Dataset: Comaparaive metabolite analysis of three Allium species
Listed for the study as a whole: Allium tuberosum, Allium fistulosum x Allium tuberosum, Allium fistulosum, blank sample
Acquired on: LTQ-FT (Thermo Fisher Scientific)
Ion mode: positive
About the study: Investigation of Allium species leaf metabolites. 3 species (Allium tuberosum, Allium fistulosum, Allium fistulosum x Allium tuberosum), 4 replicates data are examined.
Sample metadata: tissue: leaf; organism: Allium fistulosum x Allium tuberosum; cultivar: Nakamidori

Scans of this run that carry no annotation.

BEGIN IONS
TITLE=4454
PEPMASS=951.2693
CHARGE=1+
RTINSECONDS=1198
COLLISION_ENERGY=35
450.8863 11
501.1118 10
502.7770 12
587.3775 11
627.0380 51
665.1773 13
737.2892 29
738.2227 17
751.7538 19
753.0778 11
757.5438 29
771.0737 10
788.1507 58
789.0275 90
801.3333 9
828.7650 10
834.3303 9
838.0153 11
846.6414 10
853.6121 10
855.7344 31
878.4103 32
879.3013 42
891.8134 12
912.4786 16
915.1234 16
919.4166 10
933.3278 100
END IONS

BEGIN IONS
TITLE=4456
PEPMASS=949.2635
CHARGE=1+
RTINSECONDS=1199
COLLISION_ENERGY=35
286.8082 8
302.9969 6
339.1284 8
449.2069 30
459.1886 4
490.9811 6
494.2031 5
515.2101 7
562.4360 4
563.1266 24
592.9943 9
601.2990 5
610.8122 24
625.0446 8
626.1306 11
649.3382 6
662.9314 4
666.9299 7
739.6451 4
768.9839 20
787.0108 100
791.7158 4
819.1956 6
829.3878 6
834.7535 10
869.6370 6
898.7769 9
917.2231 4
END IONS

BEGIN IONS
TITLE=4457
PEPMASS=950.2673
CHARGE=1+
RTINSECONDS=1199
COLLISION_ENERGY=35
287.1789 41
321.2217 11
329.2225 12
339.0852 36
400.8245 3
431.0640 4
449.1533 46
491.2460 5
557.3265 4
563.0279 22
593.2057 11
611.0784 73
624.9749 15
626.0241 10
648.6569 6
666.8945 4
723.8260 3
759.0205 3
786.0130 4
787.0333 100
788.0724 18
809.3537 3
877.0101 3
931.0298 24
931.9373 9
END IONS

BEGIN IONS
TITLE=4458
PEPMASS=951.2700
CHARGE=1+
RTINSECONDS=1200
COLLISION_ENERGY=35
286.3286 11
314.1653 6
340.1181 23
424.2447 7
450.1901 14
563.3896 32
565.3197 26
613.0357 9
626.0876 12
627.0021 61
628.3255 15
771.2189 13
787.4615 14
788.8730 100
790.2214 9
795.3444 10
831.1295 15
836.5253 12
841.5496 8
855.0787 6
861.5410 6
865.5668 13
878.0829 14
904.5112 13
924.0645 9
932.2890 34
933.2141 23
934.2202 7
END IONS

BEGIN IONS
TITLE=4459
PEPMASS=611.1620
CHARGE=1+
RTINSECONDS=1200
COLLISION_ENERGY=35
195.0515 11
196.1566 4
236.2328 4
287.0856 30
365.2720 4
366.3588 7
368.3550 5
369.1987 8
397.2357 31
398.2551 72
399.3141 13
436.2036 4
437.1162 10
448.2368 37
449.1511 100
450.2213 11
578.1819 24
579.3002 3
592.2952 3
593.2299 3
END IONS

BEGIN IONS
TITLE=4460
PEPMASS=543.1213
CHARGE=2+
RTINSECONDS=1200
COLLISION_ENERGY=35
294.2496 71
295.4291 36
336.2794 17
381.0176 11
399.1086 20
412.2473 9
413.9450 13
437.1987 10
445.1453 13
448.2233 14
456.3524 81
457.2031 28
479.7407 10
487.2093 31
488.2228 12
498.4620 38
499.3453 100
518.6841 12
522.2823 23
523.9254 15
525.3000 44
528.0666 16
534.2376 31
545.3501 13
583.4372 13
611.9714 9
644.2701 10
700.0541 19
END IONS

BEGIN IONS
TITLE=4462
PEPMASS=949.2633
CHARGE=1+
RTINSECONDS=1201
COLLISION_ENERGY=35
325.2114 9
352.9754 7
371.2602 6
401.0762 13
431.1810 6
449.2247 15
530.5369 17
557.1196 13
563.2817 33
594.8221 10
611.1564 13
624.9165 24
626.3154 11
666.9549 10
680.5060 7
741.6637 11
750.7538 5
755.3724 16
768.7499 39
769.3595 16
786.9393 100
892.3613 14
913.0013 30
914.8036 20
917.6834 7
924.1454 12
931.2043 43
932.0937 10
END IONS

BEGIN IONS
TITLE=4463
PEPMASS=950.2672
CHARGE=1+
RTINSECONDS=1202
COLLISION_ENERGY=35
287.1403 32
321.3412 4
329.1846 8
339.1155 42
371.1467 4
431.2407 4
449.1362 51
491.0439 8
500.8866 4
563.1212 8
593.2225 3
607.2087 3
611.0123 67
625.0930 17
626.0414 10
649.1308 3
769.0533 8
786.9423 100
788.0367 20
828.9646 5
874.1456 6
930.7819 10
932.0457 4
END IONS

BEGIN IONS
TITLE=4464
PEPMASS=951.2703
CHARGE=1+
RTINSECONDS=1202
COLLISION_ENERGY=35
322.1407 4
341.3216 4
426.4352 4
502.7798 3
534.6405 10
541.1206 4
545.1414 3
588.0690 5
595.1508 11
610.5314 5
613.0175 6
626.0417 4
627.1982 20
664.8600 8
718.3831 4
727.3323 3
788.1121 8
789.0084 100
808.3911 4
843.7214 4
853.4213 7
861.3342 4
864.9258 10
870.1893 16
932.2596 10
933.2514 7
END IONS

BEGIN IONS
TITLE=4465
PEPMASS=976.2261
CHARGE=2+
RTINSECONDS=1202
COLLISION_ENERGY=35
342.9018 40
430.0752 41
589.0764 75
731.2857 46
777.4495 57
855.1193 32
856.1966 82
863.6027 31
880.2758 75
906.5157 100
909.5347 62
921.8668 44
941.8414 31
948.3224 77
952.9106 81
958.3000 87
1041.1560 68
1067.6445 61
1088.5165 31
1089.3573 30
1093.3274 31
1118.7782 53
1142.2938 80
1247.4805 73
1269.0231 69
1284.8407 39
1611.7820 29
1613.1510 33
END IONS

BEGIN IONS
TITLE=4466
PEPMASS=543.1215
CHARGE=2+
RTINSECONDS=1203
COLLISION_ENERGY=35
177.4391 36
288.2140 22
294.2074 100
302.1792 31
344.3724 23
359.0618 24
362.1940 81
367.3681 20
373.5496 24
380.2869 78
381.1760 69
453.1019 62
456.3251 96
462.2920 22
487.1402 24
490.1232 44
497.1968 22
498.3233 54
499.5516 27
505.9775 31
513.3853 23
524.4258 71
525.2593 33
527.9511 79
534.5449 76
738.7609 29
767.5624 24
859.6874 20
END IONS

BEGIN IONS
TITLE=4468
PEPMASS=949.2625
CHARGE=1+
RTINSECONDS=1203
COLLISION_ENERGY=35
287.1495 80
339.0551 42
447.0886 32
449.1354 64
450.7825 38
501.3939 34
557.3687 60
561.7728 33
562.8231 77
566.9755 51
593.2117 33
610.8699 34
624.8751 38
626.3145 27
755.5576 29
769.3276 25
779.6048 33
786.9483 98
804.6453 22
826.9180 41
859.1811 34
876.6675 40
882.3232 48
894.9365 95
912.8734 66
914.4138 22
916.9217 22
931.1808 100
END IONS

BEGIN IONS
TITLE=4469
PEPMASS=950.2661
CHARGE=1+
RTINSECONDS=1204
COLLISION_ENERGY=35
287.1150 34
321.2537 5
329.0037 9
339.0599 33
431.1931 6
449.1060 25
450.0952 4
491.4707 8
492.1935 5
501.9818 7
505.0352 5
576.5699 4
610.4545 7
611.0981 42
612.1894 7
625.1400 15
625.9941 16
722.3128 4
787.0559 100
788.2083 19
841.3045 16
860.3013 4
881.7446 5
898.6490 4
913.6422 8
928.5185 6
930.8801 7
931.8292 24
END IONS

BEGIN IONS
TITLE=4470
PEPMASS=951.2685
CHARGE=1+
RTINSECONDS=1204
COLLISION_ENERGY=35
270.9361 5
389.1718 4
432.2343 4
439.2323 4
491.1982 6
587.1729 7
595.1093 29
627.0623 14
698.4160 4
700.0865 9
720.6484 4
726.3478 19
738.3690 5
745.3690 12
789.0267 100
802.5893 6
808.3204 8
817.6026 10
865.5536 8
869.6267 17
878.2880 13
884.7484 5
892.4443 18
910.2377 12
918.9725 27
932.1556 6
932.9462 24
933.8098 10
END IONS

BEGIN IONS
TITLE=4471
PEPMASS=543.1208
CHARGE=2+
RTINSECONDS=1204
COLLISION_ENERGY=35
294.2969 68
371.0663 25
380.2675 40
381.3380 21
395.1600 23
452.9260 44
456.4825 31
457.2192 26
461.6598 58
487.1163 41
495.5914 19
497.1262 35
498.4061 34
499.3690 30
500.7901 21
512.1031 23
521.4337 22
524.3199 100
525.4344 70
530.4323 32
531.0659 19
601.8909 23
663.7499 21
664.7443 26
715.6302 41
737.8627 19
777.1662 20
822.6137 18
END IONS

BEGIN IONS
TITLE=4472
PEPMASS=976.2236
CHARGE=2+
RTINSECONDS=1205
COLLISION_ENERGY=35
383.2255 67
384.1390 35
485.4157 35
503.0846 50
545.6628 100
588.7182 73
589.8747 94
625.0214 64
667.3671 29
765.9946 32
856.4468 32
880.5621 76
888.7640 83
902.5367 74
906.3351 92
924.7475 99
929.8071 39
932.0823 45
939.4885 59
958.1541 94
1010.2021 28
1020.6843 53
1021.5842 45
1046.7029 59
1094.9749 69
1118.4819 32
1202.5282 42
1354.6089 57
END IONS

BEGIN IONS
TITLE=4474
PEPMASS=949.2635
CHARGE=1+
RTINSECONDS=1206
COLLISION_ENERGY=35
287.3021 5
339.1600 30
368.9428 10
378.2819 5
448.9749 13
460.0419 10
477.4977 5
490.9058 4
562.9799 11
576.3777 5
595.1866 5
602.0757 4
611.1031 32
625.1380 12
725.3550 7
763.9382 5
786.9756 100
816.4865 7
829.3199 12
848.8290 8
862.2606 4
877.2969 9
885.7142 7
904.4540 6
913.0821 7
931.0549 16
931.9037 7
934.9685 11
END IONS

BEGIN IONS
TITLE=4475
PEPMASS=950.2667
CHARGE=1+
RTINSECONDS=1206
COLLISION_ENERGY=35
286.9840 13
312.3660 6
340.2869 14
371.9699 10
374.0870 8
382.0021 10
469.5226 13
477.4850 13
502.1763 9
548.1993 7
554.5433 16
609.1453 9
610.2965 14
625.8140 12
630.6202 12
741.8987 13
747.7907 8
758.0143 7
772.6082 13
786.0783 7
787.9515 100
789.2339 11
793.3798 11
817.5865 23
818.3965 9
837.0063 9
896.6335 16
926.7978 14
END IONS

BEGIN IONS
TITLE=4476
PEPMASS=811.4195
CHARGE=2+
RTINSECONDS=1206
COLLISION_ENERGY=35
665.7869 8
666.5167 5
680.1009 48
681.0577 8
722.3928 7
723.1096 10
727.6392 5
736.6247 100
737.5198 21
788.1689 18
789.1006 5
793.0505 7
793.7054 5
801.7289 10
994.4797 7
1065.5002 8
1066.5581 3
1164.5341 16
1165.5812 9
1221.5590 5
1222.5410 4
END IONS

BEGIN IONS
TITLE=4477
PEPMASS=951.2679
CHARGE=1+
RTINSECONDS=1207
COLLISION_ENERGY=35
342.0441 16
357.1338 15
382.8419 13
421.3611 36
503.0706 13
522.1765 21
535.1342 26
546.9171 25
561.0841 24
564.1517 23
586.9321 14
594.7737 29
597.2502 25
600.3090 25
638.7839 26
697.1707 25
723.4656 12
740.9789 25
748.3214 18
759.3217 31
788.8953 40
814.7798 21
821.9616 17
838.3815 31
869.8660 26
918.9486 44
922.5059 14
932.6603 100
END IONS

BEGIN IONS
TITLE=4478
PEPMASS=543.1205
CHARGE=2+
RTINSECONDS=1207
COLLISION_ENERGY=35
294.1296 37
314.6292 20
364.5451 20
380.2906 84
381.2010 20
421.1138 44
423.0637 19
427.4083 23
439.2519 19
445.2037 47
452.7571 52
457.1377 24
458.9463 31
461.5932 33
469.8892 23
486.9330 51
492.7839 27
497.1336 24
507.3764 18
511.2681 30
524.5089 100
528.2372 47
532.3135 39
533.3583 30
685.9550 40
715.1911 32
737.8304 27
740.7466 22
END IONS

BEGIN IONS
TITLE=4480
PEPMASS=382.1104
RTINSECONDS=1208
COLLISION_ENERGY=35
130.1077 6
177.0296 4
235.9460 12
253.0388 100
307.0611 9
313.8671 5
END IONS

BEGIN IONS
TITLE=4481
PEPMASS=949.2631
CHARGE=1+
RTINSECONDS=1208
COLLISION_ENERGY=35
318.3732 22
339.0884 15
385.0736 15
423.0031 19
463.8603 21
475.2138 27
479.0976 16
501.1634 20
574.3943 18
607.7366 28
609.2746 38
611.3815 15
624.9135 20
665.9547 19
684.1931 18
700.1479 14
742.9117 26
785.9971 94
787.0255 100
799.2415 37
807.0358 20
815.0024 15
816.4011 96
818.0560 19
852.8307 76
868.1308 16
919.7194 37
930.8602 76
END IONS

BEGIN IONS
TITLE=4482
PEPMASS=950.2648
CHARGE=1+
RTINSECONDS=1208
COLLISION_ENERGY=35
329.3079 40
339.2276 27
379.4626 70
437.9801 55
444.2854 21
546.1921 22
572.2592 24
591.7924 17
600.3554 29
614.5737 20
648.3455 17
650.0809 37
668.4757 22
698.1414 56
699.0192 23
700.3152 24
745.6832 17
768.5464 19
770.0574 31
787.4750 100
835.6436 45
836.2553 21
855.4786 22
879.2066 71
880.9462 94
887.9938 49
912.9921 98
932.2562 47
END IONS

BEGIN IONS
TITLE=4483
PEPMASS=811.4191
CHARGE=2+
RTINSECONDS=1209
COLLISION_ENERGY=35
666.1317 12
680.1186 48
681.0475 7
722.6733 13
727.7784 4
736.6334 100
737.5273 13
787.9525 13
788.6472 10
793.2487 7
794.1436 4
801.7000 6
994.4472 3
1065.4539 7
1066.5446 4
1164.5273 17
1165.5337 9
1166.5315 3
1221.6266 7
1222.5935 4
END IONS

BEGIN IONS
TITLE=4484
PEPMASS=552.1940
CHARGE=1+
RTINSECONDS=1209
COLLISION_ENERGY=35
181.1113 44
209.1019 7
269.1442 100
END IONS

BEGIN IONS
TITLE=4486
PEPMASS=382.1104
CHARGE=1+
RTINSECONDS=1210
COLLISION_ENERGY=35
130.1325 6
177.0382 5
235.9572 11
253.0284 100
306.9889 10
END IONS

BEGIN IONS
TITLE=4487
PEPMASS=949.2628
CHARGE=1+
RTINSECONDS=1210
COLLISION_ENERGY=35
282.7361 25
306.2281 34
329.1127 26
431.4396 46
444.2226 27
477.4057 100
511.3198 30
533.1351 28
552.3345 22
563.0708 80
592.5494 35
607.5228 62
625.3293 46
631.9631 29
659.0540 31
666.4445 46
725.4620 30
749.4662 70
768.9074 76
785.3795 39
829.4781 41
873.8290 31
888.0132 65
913.2880 76
917.3409 32
927.7246 30
930.2067 54
931.3243 54
END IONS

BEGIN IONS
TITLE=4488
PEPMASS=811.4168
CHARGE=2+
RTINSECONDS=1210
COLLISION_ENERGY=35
308.2019 4
456.2561 4
666.0821 23
667.0706 3
679.7849 38
680.5120 48
681.5411 4
722.6613 26
723.5740 6
728.0419 7
736.3563 100
737.0350 78
737.9550 3
787.8584 14
788.5560 16
793.2389 12
794.0245 4
801.6988 11
994.5386 5
1065.4769 14
1066.4905 5
1164.5535 31
1165.6110 16
1166.6306 3
1221.5659 8
1222.6401 8
END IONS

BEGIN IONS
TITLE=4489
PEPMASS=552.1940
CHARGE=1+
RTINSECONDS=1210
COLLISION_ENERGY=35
181.1042 45
209.0324 6
269.0569 100
END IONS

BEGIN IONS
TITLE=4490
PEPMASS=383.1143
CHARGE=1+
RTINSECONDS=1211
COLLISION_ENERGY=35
130.0435 7
131.1561 4
177.0858 4
235.8680 10
236.8905 10
253.0347 81
254.0627 100
307.1113 5
308.0630 13
365.1429 4
END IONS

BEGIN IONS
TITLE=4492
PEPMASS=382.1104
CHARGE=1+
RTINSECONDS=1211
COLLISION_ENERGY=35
130.1218 6
177.0866 4
235.9062 11
253.0275 100
307.0566 10
END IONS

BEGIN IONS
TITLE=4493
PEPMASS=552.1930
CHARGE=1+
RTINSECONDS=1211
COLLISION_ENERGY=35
181.1158 46
209.0630 6
269.0621 100
END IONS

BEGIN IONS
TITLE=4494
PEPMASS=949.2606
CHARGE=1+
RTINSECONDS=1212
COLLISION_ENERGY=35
280.9987 25
286.9843 42
361.0331 40
415.1434 38
449.1283 75
459.7272 19
533.1044 24
563.1855 42
593.2511 22
605.8981 48
607.3408 28
608.6700 75
609.4018 27
749.9513 100
754.9821 23
785.0411 30
787.3539 25
798.7593 30
805.9843 37
810.9442 26
818.2845 48
823.8018 18
828.1636 38
854.5362 49
871.4552 22
890.5583 24
896.7052 34
931.1556 69
END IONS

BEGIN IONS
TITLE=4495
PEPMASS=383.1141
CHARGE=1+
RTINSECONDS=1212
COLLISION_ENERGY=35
130.0936 5
131.1215 3
177.0486 5
235.9345 8
236.9745 9
253.0603 68
254.0588 100
307.0059 5
308.1666 13
365.1159 3
END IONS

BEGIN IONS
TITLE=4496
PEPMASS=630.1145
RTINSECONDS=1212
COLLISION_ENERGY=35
344.9337 14
360.1151 20
371.0128 27
371.9349 15
373.1559 14
377.8225 15
395.2337 14
445.9113 13
467.0726 15
468.2797 18
514.1645 15
523.6905 100
532.6379 12
539.5071 15
540.2335 18
542.9637 13
548.3005 44
549.3746 18
559.2347 27
565.6536 29
573.4925 21
575.6142 24
583.8370 52
585.2003 18
593.5628 32
598.9748 12
611.2120 52
612.2346 39
END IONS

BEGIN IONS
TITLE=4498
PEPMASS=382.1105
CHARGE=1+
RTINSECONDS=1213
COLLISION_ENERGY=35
130.1391 5
177.1431 4
235.9565 12
253.0359 100
307.0433 10
313.9821 3
END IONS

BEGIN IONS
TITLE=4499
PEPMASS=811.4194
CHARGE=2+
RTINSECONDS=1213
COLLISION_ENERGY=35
308.2670 5
439.1650 4
665.8464 14
666.5074 15
679.7976 51
680.5038 59
681.3803 4
722.3441 12
722.9963 17
728.0246 8
736.3035 98
737.0007 100
737.9517 9
788.0906 33
788.9929 9
792.7984 4
793.5699 18
801.6838 13
994.5330 7
995.4234 4
1065.4827 17
1066.4795 5
1067.4927 4
1164.5580 32
1165.4979 19
1166.5114 5
1221.6301 13
1222.6145 8
END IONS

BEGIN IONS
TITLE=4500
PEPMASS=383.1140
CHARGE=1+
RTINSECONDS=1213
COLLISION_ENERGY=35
131.1317 3
176.9305 5
235.8820 8
237.0338 10
253.0693 85
254.0459 100
306.9965 6
308.0833 15
315.0923 3
365.1587 4
END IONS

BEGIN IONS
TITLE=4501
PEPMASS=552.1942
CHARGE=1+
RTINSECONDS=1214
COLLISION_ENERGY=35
181.1189 43
209.0926 6
269.0825 100
END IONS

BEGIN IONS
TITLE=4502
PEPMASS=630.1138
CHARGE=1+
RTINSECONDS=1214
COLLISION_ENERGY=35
286.8970 13
364.0189 14
371.7739 15
431.0303 13
445.2306 17
459.1996 15
467.2206 19
468.2723 48
471.7687 25
483.3019 17
511.3674 13
514.1329 33
515.1626 25
523.7714 71
532.2454 15
534.0411 18
539.0290 20
540.1528 17
543.0305 19
548.0046 37
549.0324 32
565.5025 19
566.2291 14
574.3274 15
583.9212 100
587.9732 14
611.0402 23
611.8685 75
END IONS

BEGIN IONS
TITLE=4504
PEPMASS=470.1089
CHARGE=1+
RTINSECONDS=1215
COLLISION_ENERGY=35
219.1131 10
341.0218 6
348.0985 100
380.1559 16
451.9712 10
END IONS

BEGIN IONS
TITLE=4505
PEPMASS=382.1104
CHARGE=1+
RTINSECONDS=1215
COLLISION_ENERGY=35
130.0243 5
177.1001 3
235.9678 11
253.0400 100
306.9904 10
313.9089 5
END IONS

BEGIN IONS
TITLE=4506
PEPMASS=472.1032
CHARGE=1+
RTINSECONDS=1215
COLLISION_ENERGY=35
219.1319 23
220.1367 5
221.2176 8
341.0761 3
342.0113 6
342.9698 12
348.1141 100
349.1990 43
350.1263 62
380.0067 17
381.0830 19
382.1603 23
453.0512 6
454.0058 16
END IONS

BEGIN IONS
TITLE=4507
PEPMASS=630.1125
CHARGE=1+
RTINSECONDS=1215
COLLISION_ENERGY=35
209.2029 29
269.0609 22
373.1380 51
388.1218 19
435.9311 27
447.3768 18
454.1530 17
459.2213 19
467.3049 26
468.2488 35
482.0910 22
521.6172 23
523.5862 78
525.7490 31
532.3842 29
540.3493 37
542.0499 19
549.1331 42
556.4084 19
559.3658 18
565.2385 39
566.5698 38
583.6157 32
584.2582 82
585.7496 24
594.4684 29
611.1667 87
612.2746 100
END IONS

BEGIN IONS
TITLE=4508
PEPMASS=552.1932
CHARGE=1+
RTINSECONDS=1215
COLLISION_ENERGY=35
181.1154 48
209.0313 6
269.1134 100
END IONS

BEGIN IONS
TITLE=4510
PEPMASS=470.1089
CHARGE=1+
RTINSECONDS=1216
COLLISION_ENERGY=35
219.1936 10
340.9810 3
348.0727 100
380.0346 12
452.0202 6
END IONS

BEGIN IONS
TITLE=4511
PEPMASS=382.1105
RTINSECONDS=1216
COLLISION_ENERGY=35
130.0993 6
177.1253 4
235.9630 11
253.0687 100
307.0726 9
313.8811 10
END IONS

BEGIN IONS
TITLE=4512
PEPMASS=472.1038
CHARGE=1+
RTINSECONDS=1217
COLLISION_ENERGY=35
219.0608 17
220.1154 4
221.1316 5
342.0552 4
343.0282 8
348.0835 100
349.2077 38
350.0785 62
380.0542 12
381.0732 10
382.1364 19
454.0262 9
END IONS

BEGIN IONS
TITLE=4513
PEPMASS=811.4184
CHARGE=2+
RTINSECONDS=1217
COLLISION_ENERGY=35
438.9718 4
555.2278 3
665.8061 9
666.4434 14
680.0493 75
681.0368 16
682.3879 3
722.6614 21
723.6580 6
727.6771 7
736.3054 89
737.0340 100
737.8776 6
788.1299 29
789.0197 8
793.2526 13
794.2101 5
801.9918 10
994.4973 5
1065.4146 14
1066.4729 7
1164.5260 26
1165.5712 19
1166.5593 5
1221.5630 9
1222.5889 9
END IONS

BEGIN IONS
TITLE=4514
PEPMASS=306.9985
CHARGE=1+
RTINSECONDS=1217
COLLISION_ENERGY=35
129.9952 10
157.9502 10
192.2014 6
199.1889 7
200.9546 9
202.0107 7
215.9218 6
219.1485 6
231.0016 19
243.9372 41
246.8722 7
251.0703 7
262.1398 10
263.0403 31
264.1565 4
265.8895 100
271.2461 5
274.9837 4
276.1445 5
278.7135 17
279.7660 23
282.3298 6
288.1631 48
289.0662 64
292.1616 9
297.0090 13
298.0497 5
298.7162 10
END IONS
